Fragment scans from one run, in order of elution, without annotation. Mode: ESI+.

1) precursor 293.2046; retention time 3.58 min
mz:95.083 int:31.2, mz:97.062 int:24.9, mz:117.065 int:27.1, mz:119.021 int:23.8, mz:132.077 int:33.1, mz:190.121 int:29.4, mz:219.153 int:23.4, mz:249.157 int:26.4, mz:257.176 int:27.1, mz:275.184 int:28.2, mz:275.212 int:34.2, mz:276.149 int:26.4, mz:291.194 int:24.9, mz:293.208 int:100.0

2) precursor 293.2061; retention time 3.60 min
mz:95.085 int:17.9, mz:99.045 int:18.8, mz:127.041 int:17.9, mz:139.113 int:17.6, mz:163.117 int:17.3, mz:165.136 int:21.7, mz:171.115 int:24.9, mz:175.111 int:21.7, mz:246.148 int:17.0, mz:263.069 int:23.5, mz:275.201 int:29.9, mz:276.204 int:31.7, mz:291.204 int:26.1, mz:293.206 int:100.0

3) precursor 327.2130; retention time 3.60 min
mz:108.088 int:41.6, mz:159.125 int:35.5, mz:167.101 int:42.5, mz:181.098 int:39.2, mz:214.146 int:46.5, mz:275.199 int:32.6, mz:291.158 int:36.3, mz:291.198 int:83.7, mz:292.220 int:28.6, mz:309.197 int:35.5, mz:310.214 int:37.1, mz:311.188 int:32.3, mz:325.190 int:100.0, mz:327.211 int:93.9

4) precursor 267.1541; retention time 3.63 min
mz:125.044 int:52.6, mz:147.102 int:88.7, mz:151.100 int:55.7, mz:155.108 int:56.7, mz:161.075 int:75.3, mz:169.078 int:55.7, mz:179.068 int:71.1, mz:228.213 int:87.6, mz:233.117 int:100.0, mz:245.138 int:56.7, mz:249.129 int:87.6, mz:249.159 int:50.5, mz:250.135 int:54.6, mz:265.130 int:56.7

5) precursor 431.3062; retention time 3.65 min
mz:103.089 int:20.2, mz:104.070 int:28.8, mz:146.081 int:36.2, mz:198.147 int:21.9, mz:233.076 int:24.0, mz:245.184 int:23.4, mz:288.173 int:22.0, mz:293.213 int:50.8, mz:311.193 int:21.1, mz:311.217 int:21.2, mz:414.287 int:31.2, mz:429.267 int:29.4, mz:429.297 int:22.0, mz:431.306 int:100.0

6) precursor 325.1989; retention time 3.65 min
mz:123.079 int:45.2, mz:151.101 int:48.0, mz:163.072 int:50.8, mz:163.111 int:39.0, mz:217.149 int:54.2, mz:223.087 int:56.5, mz:223.147 int:40.1, mz:244.123 int:41.2, mz:249.149 int:62.7, mz:273.128 int:38.4, mz:307.187 int:62.7, mz:310.164 int:54.2, mz:323.107 int:50.8, mz:323.160 int:100.0

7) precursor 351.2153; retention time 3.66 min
mz:149.066 int:10.0, mz:201.068 int:17.3, mz:211.128 int:14.0, mz:219.056 int:10.4, mz:231.154 int:12.7, mz:265.165 int:16.1, mz:297.180 int:12.7, mz:301.071 int:10.9, mz:315.157 int:17.5, mz:333.212 int:27.8, mz:334.241 int:14.3, mz:349.149 int:25.8, mz:349.192 int:40.2, mz:351.219 int:100.0

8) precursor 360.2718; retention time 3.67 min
mz:91.058 int:10.2, mz:163.068 int:34.3, mz:167.105 int:6.7, mz:169.076 int:10.3, mz:173.120 int:6.3, mz:174.148 int:20.6, mz:180.104 int:6.6, mz:227.130 int:8.2, mz:242.133 int:6.0, mz:244.150 int:8.5, mz:246.165 int:18.0, mz:325.170 int:7.6, mz:343.217 int:7.8, mz:360.276 int:100.0

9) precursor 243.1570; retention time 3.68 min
mz:91.054 int:12.1, mz:99.045 int:38.0, mz:107.089 int:14.9, mz:109.064 int:12.5, mz:157.119 int:13.0, mz:163.108 int:17.1, mz:165.119 int:12.3, mz:191.138 int:39.5, mz:192.146 int:13.0, mz:209.150 int:50.7, mz:225.130 int:14.5, mz:226.143 int:16.2, mz:227.096 int:23.3, mz:227.130 int:100.0

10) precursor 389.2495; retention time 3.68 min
mz:95.053 int:3.4, mz:193.086 int:3.6, mz:206.119 int:3.5, mz:221.073 int:4.7, mz:245.146 int:5.2, mz:260.147 int:4.7, mz:321.042 int:3.8, mz:335.221 int:4.2, mz:370.258 int:5.2, mz:371.173 int:6.9, mz:373.152 int:4.3, mz:373.182 int:3.8, mz:387.212 int:6.2, mz:389.247 int:100.0

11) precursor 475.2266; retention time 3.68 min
mz:103.089 int:11.1, mz:172.067 int:11.9, mz:179.110 int:10.1, mz:187.088 int:9.7, mz:211.093 int:11.5, mz:247.086 int:10.8, mz:249.109 int:100.0, mz:250.117 int:19.1, mz:262.104 int:11.0, mz:267.147 int:20.7, mz:281.148 int:10.6, mz:283.062 int:18.9, mz:291.195 int:11.5, mz:293.209 int:11.7

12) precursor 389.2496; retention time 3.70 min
mz:167.079 int:4.6, mz:178.128 int:3.9, mz:204.138 int:4.7, mz:217.083 int:6.6, mz:230.152 int:4.1, mz:306.094 int:6.8, mz:337.109 int:5.6, mz:339.119 int:4.8, mz:369.143 int:3.7, mz:370.197 int:4.0, mz:370.270 int:4.5, mz:373.168 int:5.1, mz:387.204 int:3.7, mz:389.251 int:100.0

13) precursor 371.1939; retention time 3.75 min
mz:96.081 int:25.8, mz:181.080 int:25.8, mz:185.089 int:22.3, mz:200.089 int:42.2, mz:213.114 int:38.0, mz:229.079 int:37.3, mz:235.129 int:24.0, mz:258.196 int:33.8, mz:329.118 int:25.8, mz:333.197 int:27.2, mz:351.189 int:28.9, mz:352.224 int:38.3, mz:353.161 int:24.4, mz:369.224 int:100.0

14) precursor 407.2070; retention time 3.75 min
mz:143.109 int:10.9, mz:233.079 int:17.8, mz:237.111 int:12.0, mz:243.109 int:12.3, mz:247.127 int:11.5, mz:327.185 int:17.4, mz:347.177 int:15.1, mz:388.248 int:15.7, mz:388.292 int:14.0, mz:389.136 int:18.1, mz:405.193 int:22.0, mz:405.234 int:12.5, mz:405.298 int:12.9, mz:407.204 int:100.0

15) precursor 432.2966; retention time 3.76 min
mz:104.071 int:33.6, mz:139.111 int:35.6, mz:146.084 int:92.1, mz:173.117 int:26.7, mz:246.175 int:52.6, mz:255.166 int:24.9, mz:273.184 int:27.2, mz:291.195 int:32.1, mz:318.186 int:79.3, mz:330.190 int:46.2, mz:412.268 int:52.6, mz:414.188 int:33.8, mz:430.216 int:29.9, mz:430.272 int:100.0

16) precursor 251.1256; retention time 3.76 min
mz:113.020 int:63.8, mz:130.045 int:62.3, mz:159.112 int:71.0, mz:173.129 int:82.7, mz:210.141 int:95.7, mz:215.103 int:97.2, mz:215.120 int:100.0, mz:232.136 int:62.3, mz:232.993 int:78.3, mz:233.119 int:79.7, mz:234.089 int:84.1, mz:236.147 int:95.7, mz:241.142 int:76.8, mz:245.026 int:68.1

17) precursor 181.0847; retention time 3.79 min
mz:97.990 int:9.0, mz:107.092 int:10.1, mz:111.079 int:4.4, mz:135.074 int:6.5, mz:135.113 int:15.1, mz:151.118 int:4.2, mz:156.138 int:19.2, mz:157.965 int:5.9, mz:158.977 int:7.0, mz:162.131 int:6.7, mz:163.050 int:8.4, mz:164.102 int:8.6, mz:181.083 int:100.0

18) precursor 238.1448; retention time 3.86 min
mz:95.083 int:22.9, mz:109.059 int:13.5, mz:159.124 int:13.1, mz:160.979 int:15.5, mz:161.097 int:11.9, mz:163.069 int:23.7, mz:168.116 int:10.2, mz:173.119 int:10.8, mz:185.115 int:15.9, mz:191.082 int:11.6, mz:195.113 int:12.3, mz:219.142 int:12.9, mz:221.150 int:10.6, mz:238.143 int:100.0

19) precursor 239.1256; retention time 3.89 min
mz:97.061 int:1.6, mz:97.096 int:2.4, mz:105.039 int:2.2, mz:133.088 int:2.2, mz:137.095 int:1.8, mz:155.051 int:2.1, mz:161.096 int:2.0, mz:163.051 int:1.6, mz:163.076 int:1.7, mz:164.074 int:1.6, mz:181.127 int:2.0, mz:219.095 int:1.9, mz:237.147 int:3.8, mz:239.124 int:100.0

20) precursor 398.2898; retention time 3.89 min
mz:107.090 int:3.6, mz:143.109 int:3.6, mz:196.173 int:5.5, mz:266.176 int:3.1, mz:277.127 int:3.1, mz:284.184 int:16.1, mz:379.257 int:3.3, mz:380.247 int:6.2, mz:380.285 int:4.0, mz:396.181 int:4.0, mz:396.195 int:4.6, mz:396.238 int:6.4, mz:396.275 int:7.2, mz:398.292 int:100.0

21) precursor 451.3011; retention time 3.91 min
mz:163.075 int:5.1, mz:215.162 int:3.2, mz:233.079 int:2.4, mz:237.144 int:100.0, mz:238.150 int:12.2, mz:239.126 int:2.8, mz:449.190 int:3.3, mz:449.246 int:5.4

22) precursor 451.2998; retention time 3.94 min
mz:99.045 int:41.5, mz:163.074 int:53.0, mz:215.162 int:41.5, mz:235.125 int:28.0, mz:237.147 int:51.6, mz:239.125 int:63.0, mz:261.113 int:33.6, mz:262.114 int:51.6, mz:319.197 int:29.1, mz:333.130 int:29.8, mz:362.258 int:26.3, mz:395.281 int:28.0, mz:449.176 int:53.6, mz:449.239 int:100.0

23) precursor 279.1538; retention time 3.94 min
mz:149.092 int:70.6, mz:167.146 int:53.0, mz:177.087 int:88.3, mz:195.103 int:63.3, mz:201.157 int:72.1, mz:220.172 int:72.1, mz:230.115 int:100.0, mz:232.053 int:83.9, mz:234.180 int:72.1, mz:241.178 int:77.9, mz:245.065 int:60.3, mz:245.120 int:57.4, mz:261.112 int:73.6, mz:261.189 int:55.9

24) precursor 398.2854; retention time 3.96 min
mz:149.052 int:10.9, mz:150.058 int:4.6, mz:180.137 int:4.2, mz:189.070 int:4.7, mz:211.094 int:3.9, mz:212.165 int:15.5, mz:233.098 int:7.8, mz:268.192 int:6.5, mz:284.182 int:12.4, mz:293.106 int:9.8, mz:379.208 int:3.8, mz:396.199 int:6.3, mz:396.278 int:5.7, mz:398.285 int:100.0

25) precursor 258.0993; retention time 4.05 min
mz:105.037 int:9.6, mz:107.084 int:12.1, mz:163.072 int:10.7, mz:163.148 int:30.5, mz:181.160 int:43.9, mz:187.150 int:8.8, mz:199.168 int:11.4, mz:205.153 int:7.9, mz:215.024 int:7.2, mz:223.170 int:29.8, mz:240.134 int:11.4, mz:241.121 int:8.1, mz:241.182 int:100.0, mz:242.178 int:9.0

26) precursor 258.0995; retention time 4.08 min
mz:105.034 int:54.0, mz:160.994 int:23.6, mz:163.150 int:30.9, mz:164.079 int:36.4, mz:178.998 int:24.2, mz:181.156 int:52.0, mz:191.052 int:20.1, mz:197.015 int:47.9, mz:199.164 int:18.8, mz:215.021 int:100.0, mz:223.167 int:31.1, mz:240.136 int:29.6, mz:240.194 int:26.2, mz:241.176 int:61.3

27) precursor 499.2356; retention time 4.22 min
mz:124.086 int:2.1, mz:214.143 int:4.0, mz:259.089 int:6.6, mz:260.095 int:2.9, mz:261.015 int:4.2, mz:261.109 int:100.0, mz:262.109 int:13.4, mz:263.111 int:2.4, mz:437.191 int:3.6, mz:467.284 int:2.1, mz:484.324 int:2.3, mz:497.117 int:3.4, mz:497.199 int:19.5, mz:497.286 int:4.4

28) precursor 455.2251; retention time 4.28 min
mz:128.072 int:1.7, mz:149.066 int:1.6, mz:189.095 int:1.7, mz:211.093 int:10.6, mz:237.190 int:1.5, mz:245.127 int:3.6, mz:267.087 int:1.8, mz:267.116 int:8.3, mz:295.117 int:1.5, mz:453.160 int:2.4, mz:453.208 int:3.6, mz:453.273 int:2.6, mz:453.325 int:1.7, mz:455.218 int:100.0

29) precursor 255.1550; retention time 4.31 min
mz:83.081 int:9.4, mz:105.034 int:9.5, mz:117.094 int:9.2, mz:123.118 int:8.1, mz:139.039 int:10.1, mz:145.079 int:8.7, mz:163.072 int:25.3, mz:179.056 int:13.2, mz:190.037 int:7.2, mz:208.134 int:6.3, mz:211.154 int:7.4, mz:227.070 int:8.3, mz:238.225 int:9.8, mz:255.154 int:100.0

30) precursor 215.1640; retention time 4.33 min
mz:96.087 int:8.1, mz:97.104 int:6.9, mz:99.082 int:8.5, mz:105.072 int:12.8, mz:123.117 int:6.8, mz:130.050 int:100.0, mz:137.128 int:6.5, mz:148.060 int:7.1, mz:155.140 int:21.1, mz:161.134 int:6.4, mz:179.113 int:6.3, mz:183.177 int:6.4, mz:195.166 int:8.0, mz:197.161 int:8.0

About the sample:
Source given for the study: environmental samples
Instrument: maXis
Sample: treatment: cadaver decomposition; method: reverse phase C18, positive ESI, maXis II; material: soil swab near human cadaver; setting: temperate forest facility
Dataset: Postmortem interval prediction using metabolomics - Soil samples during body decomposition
